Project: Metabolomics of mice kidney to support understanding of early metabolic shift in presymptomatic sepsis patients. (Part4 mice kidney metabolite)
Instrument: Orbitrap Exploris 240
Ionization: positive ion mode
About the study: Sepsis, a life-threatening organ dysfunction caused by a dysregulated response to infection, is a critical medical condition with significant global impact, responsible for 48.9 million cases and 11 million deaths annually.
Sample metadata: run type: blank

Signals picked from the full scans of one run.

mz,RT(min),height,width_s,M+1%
361.222,11.19,5.6e4,4,-
503.822,11.20,4.3e5,3,-
294.920,11.20,4.2e5,3,-
776.474,11.20,4.0e5,6,49
471.796,11.20,2.8e5,3,-
513.322,11.20,1.1e5,58,-
389.306,11.20,1.1e5,3,-
143.107,11.20,8.1e4,13,-
185.154,11.20,6.4e4,17,-
113.096,11.20,6.0e4,9,-
446.802,11.21,6.0e4,9,-
649.304,11.22,1.1e5,83,-
587.869,11.22,7.8e4,5,-
246.863,11.22,7.4e4,28,-
193.159,11.22,6.7e4,9,-
540.411,11.24,2.4e5,6,43
477.301,11.24,9.1e4,28,-
472.781,11.24,8.5e4,7,-
253.180,11.24,6.8e4,43,-
199.133,11.24,6.8e4,8,-
347.125,11.24,6.7e4,8,-
326.147,11.24,5.7e4,9,-
732.448,11.25,3.9e5,6,44
615.488,11.25,6.2e4,4,-
237.221,11.26,8.6e4,14,-
246.178,11.26,6.2e4,11,-
309.240,11.27,1.3e5,5,-
267.231,11.27,9.3e4,52,-
788.483,11.27,7.2e4,5,-
127.112,11.27,6.0e4,12,-
269.248,11.28,3.4e5,7,-
688.421,11.28,3.0e5,6,48
556.342,11.28,1.1e5,5,-
543.842,11.28,8.6e4,15,-
206.089,11.28,8.1e4,5,-
517.779,11.28,7.3e4,10,-
694.496,11.29,1.5e5,29,-
315.253,11.29,1.1e5,7,-
557.348,11.29,1.0e5,53,-
327.078,11.29,8.0e4,33,-
369.384,11.29,7.8e4,7,-
299.014,11.29,7.5e4,18,-
527.435,11.29,7.5e4,3,-
263.237,11.29,7.2e4,4,-
420.319,11.29,7.2e4,9,-
187.133,11.29,6.6e4,15,-
702.414,11.29,5.5e4,6,-
280.263,11.30,2.5e5,5,-
331.889,11.30,9.5e4,12,-
469.296,11.30,8.1e4,4,-
315.134,11.30,6.9e4,20,-
600.369,11.31,1.7e5,6,-
302.245,11.31,8.8e4,3,-
644.395,11.32,2.4e5,5,48
834.614,11.32,8.0e4,4,-
385.137,11.32,7.6e4,20,-
617.385,11.32,7.3e4,18,-
257.248,11.32,6.1e4,11,-
349.238,11.33,1.4e5,5,-
601.374,11.33,1.1e5,15,-
587.868,11.33,8.9e4,6,-
556.442,11.33,7.8e4,4,-
478.369,11.33,6.5e4,7,-
608.386,11.34,7.9e4,4,-
426.325,11.36,1.4e5,6,-
535.336,11.36,7.9e4,9,-
564.359,11.36,6.5e4,14,-
511.327,11.37,6.6e4,7,-
380.301,11.37,6.5e4,5,-
695.499,11.37,6.3e4,3,-
404.312,11.38,9.0e4,5,-
287.149,11.38,7.9e4,22,-
415.211,11.38,6.7e4,14,-
88.039,11.38,5.7e4,7,-
790.588,11.39,1.8e5,9,45
187.096,11.39,7.3e4,9,-
551.345,11.39,7.3e4,10,-
267.268,11.39,7.2e4,24,-
136.990,11.39,6.8e4,9,-
287.269,11.39,6.3e4,7,-
359.243,11.39,6.0e4,8,-
174.962,11.39,5.9e4,9,-
289.274,11.40,2.1e5,31,-
249.206,11.40,7.8e4,16,-
258.215,11.40,7.5e4,18,-
75.811,11.40,7.3e4,66,-
402.358,11.40,6.2e4,10,-
746.563,11.41,2.8e5,8,42
565.855,11.41,8.5e4,7,-
163.075,11.41,7.9e4,35,-
257.190,11.41,7.4e4,6,-
225.185,11.41,7.2e4,10,-
142.086,11.41,6.2e4,5,-
89.964,11.42,7.6e4,9,-
440.869,11.42,6.8e4,15,-
288.290,11.42,6.7e4,6,-
143.107,11.42,5.7e4,5,-
691.351,11.43,1.4e5,56,-
631.393,11.43,8.2e4,7,-
632.277,11.43,5.7e4,8,-
